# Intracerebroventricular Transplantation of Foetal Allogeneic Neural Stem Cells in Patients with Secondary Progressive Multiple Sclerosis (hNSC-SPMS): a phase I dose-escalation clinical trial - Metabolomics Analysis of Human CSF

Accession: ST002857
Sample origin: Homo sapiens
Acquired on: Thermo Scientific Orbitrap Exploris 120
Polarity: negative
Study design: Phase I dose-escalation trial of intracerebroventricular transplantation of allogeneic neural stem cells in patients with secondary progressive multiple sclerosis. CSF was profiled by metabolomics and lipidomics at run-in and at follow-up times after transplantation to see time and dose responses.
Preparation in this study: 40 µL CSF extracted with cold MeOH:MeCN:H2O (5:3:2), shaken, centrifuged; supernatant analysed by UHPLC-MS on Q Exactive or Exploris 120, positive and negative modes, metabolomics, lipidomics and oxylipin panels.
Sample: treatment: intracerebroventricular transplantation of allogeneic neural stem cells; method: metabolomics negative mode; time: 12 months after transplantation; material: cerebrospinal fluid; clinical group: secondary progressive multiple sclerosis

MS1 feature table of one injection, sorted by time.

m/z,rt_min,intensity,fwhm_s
299.0809,3.72,3.0e5,5
524.0622,3.72,2.8e5,1
523.0621,3.72,3.9e5,2
166.9937,3.72,3.2e5,7
930.1335,3.72,1.5e5,4
297.1531,3.72,1.1e5,3
882.0838,3.73,4.5e5,2
763.1482,3.73,2.2e5,2
731.1208,3.73,1.4e5,2
731.0664,3.73,1.3e5,2
525.0586,3.73,1.3e5,2
509.0643,3.73,1.3e5,1
118.9696,3.73,1.1e5,4
932.1315,3.73,1.0e5,4
879.0854,3.73,6.8e5,2
825.1454,3.73,4.9e5,2
761.1495,3.73,4.2e5,3
657.1213,3.73,1.9e5,1
649.1254,3.73,1.1e5,4
612.3862,3.73,1.1e5,3
256.8463,3.73,3.4e5,4
753.1026,3.73,1.6e5,3
574.1088,3.73,1.0e5,2
779.1158,3.73,1.0e5,3
857.0929,3.74,3.6e5,2
93.0207,3.74,1.8e5,35
82.9541,3.74,1.8e5,4
954.1229,3.74,1.1e5,3
536.4059,3.74,1.0e5,2
300.1025,3.74,9.7e4,2
201.9574,3.74,8.9e4,3
501.0865,3.74,8.4e4,2
732.1214,3.74,8.2e4,2
821.1164,3.74,6.7e5,2
99.9258,3.74,3.6e5,6
217.8540,3.74,2.6e5,4
720.1496,3.74,1.8e5,2
374.0450,3.74,1.5e5,7
160.9375,3.74,1.3e5,2
117.0557,3.74,1.3e5,3
112.9550,3.74,1.2e5,2
684.1732,3.74,9.7e4,3
72.9931,3.74,9.6e4,2
257.8464,3.74,8.4e4,3
507.1216,3.75,6.4e5,6
893.1559,3.75,5.8e5,5
803.1062,3.75,5.1e5,2
403.3065,3.75,3.5e5,5
240.0771,3.75,3.0e5,4
393.2777,3.75,2.2e5,5
535.0983,3.75,1.9e5,2
222.1248,3.75,1.8e5,3
581.1405,3.75,1.7e5,6
375.0421,3.75,1.3e5,3
198.9315,3.75,1.2e5,4
207.1058,3.75,1.2e5,2
657.1568,3.75,1.1e5,3
819.1365,3.75,1.1e5,3
807.1029,3.75,1.1e5,2
215.0925,3.75,8.5e4,3
519.3907,3.75,8.1e5,3
894.1566,3.75,5.9e5,2
593.3731,3.75,4.3e5,7
510.3649,3.75,4.2e5,3
351.2028,3.75,4.2e5,4
285.0832,3.75,3.4e5,3
248.0799,3.75,3.4e5,2
425.1854,3.75,3.4e5,2
453.2711,3.75,1.5e5,3
474.3881,3.75,1.5e5,4
579.3573,3.75,1.3e5,3
237.0985,3.75,1.2e5,4
403.3248,3.75,1.2e5,2
729.1778,3.75,1.2e5,2
241.0744,3.75,1.1e5,2
236.0964,3.75,9.8e4,2
732.0669,3.75,8.7e4,2
449.0610,3.75,8.5e4,2
299.0502,3.75,8.2e4,4
822.5793,3.75,7.7e4,2
450.2974,3.75,6.9e4,2
223.1182,3.75,6.8e4,4
305.1974,3.76,1.5e6,3
417.3405,3.76,5.8e5,3
341.1740,3.76,5.5e5,3
65.0145,3.76,4.7e5,16
647.1271,3.76,3.8e5,3
121.0295,3.76,2.6e5,2
512.3616,3.76,2.0e5,8
607.2026,3.76,1.9e5,2
372.2940,3.76,1.8e5,3
170.0071,3.76,1.7e5,1
677.5499,3.76,1.6e5,4
500.0899,3.76,1.1e5,2
585.5290,3.76,1.0e5,2
955.1209,3.76,1.0e5,2
445.2392,3.76,9.5e4,2
596.1745,3.76,8.9e4,2
171.0663,3.76,8.4e4,2
687.5784,3.76,8.0e4,3
300.0981,3.76,7.9e4,1
161.1004,3.76,7.8e4,2
403.2885,3.76,7.6e4,3
163.0614,3.76,7.4e4,3
128.0353,3.76,1.2e6,1
87.0088,3.76,4.2e5,6
329.2883,3.76,3.2e5,2
253.2172,3.76,3.1e5,3
94.9806,3.76,2.7e5,2
174.8871,3.76,2.6e5,4
343.1711,3.76,2.3e5,5
159.0663,3.76,1.8e5,3
721.0934,3.76,1.6e5,2
519.1035,3.76,1.4e5,4
163.0401,3.76,1.4e5,3
140.9861,3.76,1.2e5,2
516.3910,3.76,1.2e5,3
131.0350,3.76,1.2e5,9
216.0626,3.76,1.1e5,2
404.3098,3.76,9.8e4,2
311.0993,3.76,9.4e4,4
547.4220,3.76,8.6e4,2
653.1434,3.76,8.1e4,5
301.0957,3.76,7.9e4,2
279.2330,3.76,7.5e4,2
189.0768,3.76,6.8e4,3
221.1215,3.77,1.4e6,6
103.0401,3.77,1.1e6,2
669.1749,3.77,5.2e5,2
473.3851,3.77,5.1e5,4
103.0037,3.77,4.9e5,2
685.1154,3.77,3.4e5,2
669.1206,3.77,3.2e5,3
392.3093,3.77,2.8e5,3
520.3941,3.77,2.7e5,3
617.4823,3.77,2.6e5,7
129.0557,3.77,2.4e5,6
232.9246,3.77,2.3e5,1
281.2486,3.77,2.2e5,4
117.0193,3.77,2.2e5,2
241.2173,3.77,1.9e5,4
136.8632,3.77,1.9e5,2
371.0659,3.77,1.8e5,3
449.2946,3.77,1.7e5,4
683.1724,3.77,1.3e5,4
269.2487,3.77,1.3e5,3
185.0431,3.77,1.2e5,1
341.1087,3.77,1.2e5,2
313.1147,3.77,1.0e5,3
371.1203,3.77,9.4e4,2
569.3287,3.77,8.9e4,2
804.1607,3.77,8.9e4,3
653.4593,3.77,8.1e4,3
467.2322,3.77,7.9e4,1
173.0456,3.77,7.8e4,2
300.0437,3.77,7.7e4,2
835.1317,3.77,7.4e4,2
201.0768,3.77,7.1e4,2
804.6118,3.77,6.9e4,2
535.1350,3.77,6.9e4,4
390.2946,3.77,6.6e5,11
445.0847,3.77,5.1e5,9
655.1594,3.77,3.9e5,3
179.0349,3.77,3.1e5,1
846.6228,3.77,3.0e5,3
116.9724,3.77,2.8e5,3
871.6910,3.77,2.5e5,2
844.6073,3.77,2.1e5,2
147.9465,3.77,2.1e5,9
869.6751,3.77,1.9e5,2
820.6073,3.77,1.5e5,2
75.0088,3.77,1.3e5,4
201.9061,3.77,1.2e5,4
536.3810,3.77,1.2e5,4
161.9136,3.77,1.2e5,1
149.9448,3.77,1.1e5,3
116.0354,3.77,1.1e5,2
617.2312,3.77,9.9e4,2
524.1343,3.77,9.5e4,10
705.0969,3.77,9.4e4,3
843.6593,3.77,9.3e4,2
187.0612,3.77,9.0e4,2
236.9922,3.77,8.5e4,1
222.1211,3.77,8.3e4,2
130.9573,3.77,7.8e4,2
593.1225,3.77,5.7e5,6
160.9355,3.77,3.5e5,2
167.8366,3.77,2.6e5,1
221.8005,3.77,2.3e5,2
94.9251,3.77,1.8e5,3
102.9568,3.77,1.6e5,3
176.8843,3.77,1.1e5,3
707.0950,3.77,8.3e4,3
816.5761,3.77,7.7e4,2
169.8337,3.78,2.3e5,1
214.8329,3.78,1.7e5,2
212.8347,3.78,1.5e5,6
857.6751,3.78,6.8e4,2
187.0976,3.78,2.8e5,2
223.7983,3.78,2.6e5,2
